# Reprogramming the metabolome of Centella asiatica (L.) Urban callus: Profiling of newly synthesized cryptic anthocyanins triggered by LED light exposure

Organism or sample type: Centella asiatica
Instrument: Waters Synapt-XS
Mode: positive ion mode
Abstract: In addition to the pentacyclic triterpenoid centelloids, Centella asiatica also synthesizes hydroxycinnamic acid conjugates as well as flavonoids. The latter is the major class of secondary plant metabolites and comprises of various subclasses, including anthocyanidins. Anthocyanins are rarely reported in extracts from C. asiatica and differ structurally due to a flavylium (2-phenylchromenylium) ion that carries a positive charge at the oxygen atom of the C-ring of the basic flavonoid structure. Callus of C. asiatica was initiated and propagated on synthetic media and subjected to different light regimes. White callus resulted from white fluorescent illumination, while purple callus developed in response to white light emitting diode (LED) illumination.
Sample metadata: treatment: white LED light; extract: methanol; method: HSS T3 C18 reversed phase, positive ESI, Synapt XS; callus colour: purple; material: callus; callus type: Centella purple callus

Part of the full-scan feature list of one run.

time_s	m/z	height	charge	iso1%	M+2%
646	354.317	3.8e2	-	-	-
647	725.282	3.6e2	-	-	-
647	725.254	2.5e2	-	-	-
647	724.554	2.1e2	-	-	-
647	187.144	3.5e2	-	-	-
647	229.164	1.9e2	-	-	-
648	331.238	4.3e2	-	-	-
648	309.250	3.4e2	-	-	-
651	648.264	5.1e2	-	-	-
651	724.531	2.5e2	-	-	-
651	631.218	5.8e2	1	44	-
651	648.251	5.6e2	1	47	-
651	724.546	2.0e2	-	-	-
651	195.083	5.4e2	-	-	-
651	354.313	4.4e2	-	-	-
651	158.110	2.4e2	-	-	-
651	437.146	1.9e2	-	-	-
651	631.227	4.5e2	-	-	-
652	199.196	2.7e2	-	-	-
652	229.162	2.4e2	-	-	-
652	336.031	2.9e2	-	-	-
652	539.361	1.9e2	-	-	-
653	459.223	1.9e2	-	-	-
653	174.147	2.0e2	-	-	-
653	432.281	2.9e2	-	-	-
653	376.270	2.0e2	-	-	-
654	174.142	2.8e2	-	-	-
654	384.796	2.1e2	-	-	-
654	549.186	1.8e2	1	25	-
655	224.151	3.6e2	-	-	-
655	279.181	2.2e2	-	-	-
656	158.110	2.1e2	-	-	-
656	280.121	3.9e2	-	-	-
656	187.146	2.8e2	-	-	-
657	647.274	2.1e2	1	38	25
657	669.265	1.9e2	-	-	-
657	376.271	1.8e2	-	-	-
657	395.777	2.5e2	-	-	-
657	359.268	2.4e2	-	-	-
657	631.258	1.8e2	1	36	-
657	521.174	1.8e2	-	-	-
658	387.142	1.9e2	-	-	-
658	599.321	2.3e2	1	36	-
659	166.114	1.9e2	-	-	-
660	224.148	4.0e2	-	-	-
660	229.163	2.5e2	-	-	-
660	288.209	4.2e2	-	-	-
660	271.177	3.0e2	-	-	-
661	611.358	3.0e2	-	-	-
662	359.275	2.2e2	1	36	-
662	158.111	1.8e2	-	-	-
662	280.122	3.6e2	-	-	-
662	359.268	3.0e2	-	-	-
663	398.288	2.0e2	-	-	-
663	417.786	1.9e2	-	-	-
663	415.313	1.8e2	-	-	-
663	418.296	2.1e2	-	-	-
664	194.135	2.5e2	-	-	-
664	187.143	3.3e2	-	-	-
665	174.143	2.4e2	-	-	-
665	602.202	2.0e2	-	-	-
665	199.197	1.9e2	-	-	-
665	667.422	1.9e2	-	-	-
666	224.147	3.6e2	-	-	-
666	165.130	1.8e2	-	-	-
667	461.184	2.9e2	-	-	-
667	187.145	2.7e2	-	-	-
667	200.009	2.0e2	-	-	-
667	579.189	3.4e2	-	-	-
667	248.192	2.2e2	-	-	-
668	199.196	2.1e2	-	-	-
668	562.137	2.0e2	-	-	-
669	420.297	2.4e2	-	-	-
669	439.813	2.3e2	2	50	-
669	439.804	2.0e2	-	-	-
669	342.126	1.8e2	-	-	-
669	158.111	2.0e2	-	-	-
670	359.273	2.6e2	-	-	-
670	354.316	4.8e2	-	-	-
670	280.124	3.5e2	-	-	-
671	438.275	4.3e2	-	-	-
671	421.242	3.1e2	-	-	-
672	257.190	2.1e2	-	-	-
672	432.289	2.0e2	-	-	-
673	280.121	3.8e2	-	-	-
673	194.135	3.0e2	-	-	-
673	488.098	2.0e2	-	-	-
673	493.050	2.6e2	-	-	-
673	199.199	2.3e2	-	-	-
673	486.099	2.0e2	-	-	-
673	442.312	2.0e2	-	-	-
673	461.823	2.9e2	2	45	-
673	450.834	2.1e2	2	64	-
674	459.341	2.3e2	2	37	-
675	280.126	3.6e2	-	-	-
675	337.192	3.4e2	1	30	-
675	359.272	2.9e2	-	-	-
675	200.006	2.3e2	-	-	-
675	166.112	1.8e2	-	-	-
676	224.149	3.8e2	-	-	-
676	332.237	2.2e2	-	-	-
677	354.320	4.1e2	-	-	-
677	200.007	2.7e2	-	-	-
677	174.148	2.5e2	-	-	-
677	280.121	3.6e2	-	-	-
677	174.144	2.7e2	-	-	-
677	229.163	2.6e2	-	-	-
677	359.274	2.5e2	1	33	-
678	229.160	2.5e2	-	-	-
678	483.841	1.8e2	2	62	-
679	279.185	1.9e2	-	-	-
679	342.129	1.9e2	-	-	-
680	170.111	2.1e2	-	-	-
680	359.271	2.6e2	-	-	-
681	165.128	2.0e2	-	-	-
681	325.135	2.4e2	-	-	-
682	354.323	3.6e2	-	-	-
682	505.856	2.4e2	-	-	-
682	359.274	2.6e2	-	-	-
683	199.197	2.4e2	-	-	-
683	432.275	2.0e2	-	-	-
684	244.140	2.3e2	-	-	-
684	225.157	1.9e2	-	-	-
684	165.132	2.6e2	-	-	-
684	194.133	2.4e2	-	-	-
685	359.266	2.6e2	-	-	-
685	359.277	2.6e2	-	-	-
685	354.310	3.5e2	-	-	-
685	185.098	1.8e2	-	-	-
685	229.164	2.5e2	-	-	-
685	279.183	1.9e2	-	-	-
686	174.144	2.8e2	-	-	-
686	376.263	2.4e2	-	-	-
687	483.228	2.0e2	1	33	-
687	381.214	2.1e2	-	-	-
688	166.113	1.8e2	-	-	-
689	174.147	2.1e2	-	-	-
689	280.123	4.2e2	-	-	-
689	359.272	2.5e2	-	-	-
691	174.145	2.6e2	-	-	-
691	199.201	1.9e2	-	-	-
691	478.270	3.4e2	-	-	-
691	199.201	1.9e2	-	-	-
692	325.137	2.8e2	-	-	-
692	478.261	2.4e2	-	-	-
693	433.281	3.4e2	-	-	-
693	174.143	2.1e2	-	-	-
693	293.238	3.6e2	-	-	-
693	248.190	2.1e2	-	-	-
693	199.198	2.1e2	-	-	-
694	359.277	2.2e2	-	-	-
694	354.316	4.4e2	-	-	-
694	280.124	3.2e2	-	-	-
694	174.140	2.1e2	-	-	-
694	295.255	1.9e2	-	-	-
695	293.234	4.0e2	-	-	-
695	485.245	2.7e2	-	-	-
695	194.139	2.1e2	-	-	-
695	485.235	2.8e2	-	-	-
696	170.113	1.9e2	-	-	-
696	359.274	2.4e2	-	-	-
697	174.143	2.9e2	-	-	-
697	158.111	1.9e2	-	-	-
697	166.113	1.9e2	-	-	-
697	229.162	3.4e2	-	-	-
697	433.277	1.9e2	-	-	-
698	343.143	2.1e2	-	-	-
698	248.191	2.1e2	-	-	-
699	295.251	1.9e2	-	-	-
699	280.121	4.3e2	-	-	-
699	179.080	2.2e2	-	-	-
699	342.133	2.4e2	-	-	-
700	199.196	2.4e2	-	-	-
700	279.185	2.2e2	-	-	-
701	224.148	3.7e2	-	-	-
701	229.165	2.0e2	-	-	-
702	244.161	4.2e2	-	-	-
702	354.310	3.9e2	-	-	-
702	200.008	2.0e2	-	-	-
703	359.271	2.7e2	1	35	-
703	165.129	2.6e2	-	-	-
703	166.112	1.8e2	-	-	-
704	359.265	3.1e2	-	-	-
704	441.191	2.0e2	-	-	-
705	615.269	3.0e2	1	37	-
705	615.256	4.6e2	-	-	-
705	194.136	2.6e2	-	-	-
705	170.110	2.0e2	-	-	-
706	342.253	1.9e2	-	-	-
707	354.317	4.2e2	-	-	-
707	359.274	3.2e2	-	-	-
707	415.176	2.0e2	-	-	-
707	432.281	1.8e2	-	-	-
708	471.295	2.4e2	-	-	-
708	230.162	2.0e2	-	-	-
708	229.161	2.7e2	-	-	-
709	279.184	2.1e2	-	-	-
709	280.121	3.3e2	-	-	-
709	200.006	1.8e2	-	-	-
709	471.306	2.6e2	-	-	-
